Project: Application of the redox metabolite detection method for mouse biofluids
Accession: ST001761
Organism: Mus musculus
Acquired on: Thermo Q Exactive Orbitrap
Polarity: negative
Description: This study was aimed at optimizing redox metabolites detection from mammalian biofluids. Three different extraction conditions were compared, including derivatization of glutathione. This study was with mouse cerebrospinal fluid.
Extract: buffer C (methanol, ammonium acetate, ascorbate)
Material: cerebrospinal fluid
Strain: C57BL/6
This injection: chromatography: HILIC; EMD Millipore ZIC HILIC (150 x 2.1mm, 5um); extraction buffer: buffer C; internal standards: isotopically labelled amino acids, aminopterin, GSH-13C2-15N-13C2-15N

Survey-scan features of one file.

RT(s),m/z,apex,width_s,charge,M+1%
1192,515.831,2.0e4,6,-,-
1192,874.704,1.9e4,12,-,-
1192,207.139,1.8e4,11,-,-
1194,838.730,3.6e4,8,-,-
1194,220.147,3.4e4,17,-,-
1194,790.077,2.7e4,15,-,-
1194,111.045,2.6e4,9,-,-
1194,112.040,2.6e4,14,-,-
1194,896.710,2.4e4,9,-,-
1194,757.760,2.4e4,6,-,-
1194,131.071,2.2e4,14,-,-
1194,173.118,1.9e4,6,-,-
1194,145.087,1.9e4,24,-,-
1194,247.170,1.8e4,4,-,-
1194,234.158,1.7e4,12,-,-
1195,344.877,5.3e4,20,-,-
1195,788.737,4.0e4,15,-,-
1195,803.406,3.3e4,8,-,-
1195,843.727,3.0e4,9,-,-
1195,183.103,2.5e4,23,-,-
1195,664.783,1.9e4,12,-,-
1195,336.889,1.9e4,12,-,-
1195,674.778,1.8e4,11,-,-
1195,578.815,1.7e4,14,-,-
1195,236.174,1.7e4,9,-,-
1197,852.715,4.1e4,15,-,-
1197,792.745,2.9e4,6,-,-
1197,228.205,2.7e4,4,-,-
1197,495.834,1.8e4,6,-,-
1197,284.268,1.7e4,11,-,-
1198,576.803,3.6e4,11,-,-
1198,257.981,3.0e4,5,-,-
1198,155.071,2.5e4,11,-,-
1198,958.679,2.4e4,9,-,-
1198,326.188,1.9e4,9,-,-
1198,105.056,1.7e4,6,-,-
1200,306.985,3.9e4,5,-,-
1200,682.770,3.4e4,12,-,-
1200,364.991,4.7e4,5,-,-
1200,311.891,4.5e4,14,-,-
1200,865.377,2.6e4,8,-,-
1200,403.875,2.5e4,5,-,-
1200,362.993,2.2e4,4,-,-
1200,651.794,2.2e4,15,-,-
1200,515.830,1.8e4,12,-,-
1200,259.984,1.7e4,8,-,-
1201,556.807,3.9e4,11,-,-
1201,693.766,7.0e4,9,-,-
1201,726.751,6.4e4,12,-,-
1201,386.881,5.4e4,12,-,-
1201,397.860,5.2e4,18,-,-
1201,417.856,4.6e4,9,-,-
1201,779.735,4.2e4,14,-,-
1201,885.698,3.8e4,12,-,-
1201,905.696,3.7e4,12,-,-
1201,523.820,3.0e4,15,-,-
1201,461.837,3.0e4,12,-,-
1201,419.867,2.2e4,8,-,-
1201,505.834,2.1e4,15,-,-
1201,947.679,2.0e4,6,-,-
1203,620.785,5.6e4,9,-,-
1203,640.781,5.6e4,11,1,29
1203,567.802,3.7e4,12,-,-
1203,609.790,2.9e4,9,-,-
1203,746.748,5.6e4,14,-,-
1203,832.716,5.4e4,12,-,-
1203,364.874,5.1e4,17,-,-
1203,799.730,4.6e4,15,-,-
1203,93.019,3.3e4,9,-,-
1203,503.823,3.2e4,17,-,-
1203,768.739,2.7e4,11,-,-
1203,587.798,2.6e4,6,-,-
1203,303.902,2.5e4,5,-,-
1203,384.876,2.1e4,6,-,-
1203,462.849,1.9e4,11,-,-
1203,495.835,1.8e4,5,-,-
1203,423.871,1.8e4,11,-,-
1203,223.134,1.7e4,11,-,-
1203,584.823,1.6e4,6,-,-
1204,673.769,6.0e4,9,-,-
1204,291.895,4.7e4,15,-,-
1204,628.773,1.2e5,13,-,-
1204,450.841,4.2e4,4,-,-
1204,946.670,3.7e4,14,-,-
1204,860.702,2.6e4,8,-,-
1204,409.357,2.6e4,8,-,-
1204,394.868,2.0e4,6,-,-
1204,346.914,1.7e4,27,-,-
1206,355.873,1.2e5,12,-,-
1206,375.869,1.1e5,11,-,-
1206,306.985,1.0e5,3,-,-
1206,840.705,9.3e4,11,-,-
1206,364.991,8.1e4,3,-,-
1206,134.047,5.0e4,27,-,-
1206,257.981,4.6e4,3,-,-
1206,416.947,4.0e4,3,-,-
1206,362.993,3.8e4,2,-,-
1206,275.013,3.5e4,6,-,-
1206,648.769,3.0e4,9,-,-
1206,807.718,3.0e4,6,-,-
